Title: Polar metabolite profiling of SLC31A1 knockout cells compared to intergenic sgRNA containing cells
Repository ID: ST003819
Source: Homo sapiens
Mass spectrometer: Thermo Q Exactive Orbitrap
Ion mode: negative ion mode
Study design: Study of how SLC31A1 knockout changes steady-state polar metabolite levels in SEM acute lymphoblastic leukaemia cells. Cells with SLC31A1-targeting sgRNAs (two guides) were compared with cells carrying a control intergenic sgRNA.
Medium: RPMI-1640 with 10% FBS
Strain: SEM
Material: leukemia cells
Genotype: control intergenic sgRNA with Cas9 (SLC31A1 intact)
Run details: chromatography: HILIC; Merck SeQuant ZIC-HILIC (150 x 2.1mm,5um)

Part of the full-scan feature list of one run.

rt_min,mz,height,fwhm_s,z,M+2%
11.37,309.046,3.8e6,14,1,-
11.46,182.009,6.4e6,9,1,-
11.46,249.025,3.5e6,10,1,-
11.48,341.073,3.3e6,10,1,4
11.56,334.010,9.4e6,15,-,-
11.58,335.006,3.7e7,15,1,3
11.60,358.938,1.0e7,12,1,2
11.60,291.016,3.7e6,14,1,3
11.60,203.000,2.5e6,9,1,-
11.62,118.998,2.2e8,13,1,1
11.62,246.990,6.1e7,9,1,2
11.62,245.994,1.5e7,9,-,-
11.62,280.961,8.3e6,10,1,4
11.62,72.993,7.6e6,12,1,-
11.64,263.021,3.0e6,16,1,-
11.64,192.981,2.9e6,10,1,4
11.66,149.009,4.7e6,12,1,-
11.75,335.043,1.0e7,21,1,3
11.75,334.046,2.6e6,21,-,-
11.77,303.036,4.0e6,9,1,-
11.77,221.030,3.6e6,9,1,-
11.79,88.988,1.2e7,3,-,-
11.79,94.981,8.6e6,47,-,-
11.79,425.038,8.0e6,7,1,-
11.79,337.022,5.4e6,8,1,3
11.83,427.054,7.9e6,7,1,4
11.85,165.040,5.4e7,12,1,1
11.85,209.030,2.4e7,13,1,2
11.85,89.991,3.9e6,5,-,-
11.85,279.036,3.7e6,10,1,-
11.85,179.020,3.6e6,19,-,-
11.85,147.030,2.6e6,29,1,-
11.87,307.011,2.5e7,13,1,2
11.87,304.996,5.6e6,9,1,-
11.87,418.959,2.5e6,14,1,-
11.89,306.015,6.5e6,12,-,-
11.89,322.971,4.7e6,12,1,4
11.91,88.988,2.6e8,7,1,1
11.95,220.940,7.3e7,13,1,3
11.95,148.955,3.0e7,13,1,4
11.95,226.932,4.4e6,14,-,-
11.95,277.001,3.3e6,13,1,-
11.95,221.939,2.7e6,13,-,-
11.96,88.988,2.6e8,7,1,1
11.96,298.917,5.8e7,14,-,-
11.96,299.916,5.4e6,14,1,3
11.96,154.947,4.1e6,14,-,-
11.96,300.914,3.8e6,14,-,-
12.04,482.961,3.9e6,13,1,3
12.06,376.894,2.8e6,17,1,8
12.14,232.046,8.4e6,14,1,2
12.14,94.981,8.2e6,19,-,-
12.20,219.015,4.1e6,10,1,-
12.35,191.020,2.1e7,14,1,2
12.35,221.030,1.2e7,12,1,2
12.35,248.041,1.2e7,12,1,1
12.35,204.051,1.1e7,12,1,1
12.45,207.015,3.1e6,15,1,-
12.49,88.988,2.1e7,17,-,-
12.49,249.025,8.0e6,12,1,2
12.56,337.041,5.6e6,14,1,3
12.62,319.031,1.4e7,10,1,2
12.66,94.981,9.1e6,29,-,-
12.70,133.014,2.5e6,12,1,-
12.78,197.987,1.6e8,49,-,-
12.82,117.019,2.4e6,8,1,-
12.84,153.997,8.0e7,43,1,5
12.84,307.031,2.1e7,13,1,3
12.84,123.999,1.2e7,42,1,-
12.84,106.996,6.2e6,41,1,6
12.88,198.990,1.3e7,49,1,1
12.88,199.982,7.8e6,48,-,-
12.90,219.015,2.6e6,12,1,-
12.93,129.019,4.0e6,14,1,-
12.95,94.981,9.6e6,21,-,-
12.95,349.042,5.6e6,13,1,3
13.01,337.042,1.4e7,15,1,3
13.09,189.004,1.8e7,12,1,1
13.23,116.983,8.6e6,24,1,1
13.33,271.009,6.2e6,13,1,2
13.36,307.031,1.1e7,28,1,3
13.44,277.020,1.6e7,13,1,2
13.44,159.030,6.9e6,13,1,-
13.44,231.015,6.5e6,13,1,2
13.46,163.025,3.8e6,13,1,-
13.54,337.042,1.2e7,14,1,-
13.70,94.981,8.6e6,5,-,-
13.82,320.063,1.3e7,12,1,2
13.84,302.052,7.9e6,12,1,2
13.95,94.981,9.3e6,18,-,-
13.95,140.983,5.9e6,12,1,-
14.05,157.014,2.7e6,12,1,-
14.29,94.981,8.9e6,13,-,-
14.38,94.981,8.4e6,7,-,-
14.58,94.981,9.1e6,25,-,-
14.90,94.981,8.7e6,14,-,-
15.08,94.981,8.5e6,38,-,-
15.41,271.009,2.0e7,13,1,2
15.53,275.004,5.9e6,12,1,2
15.53,238.892,2.7e6,17,-,-
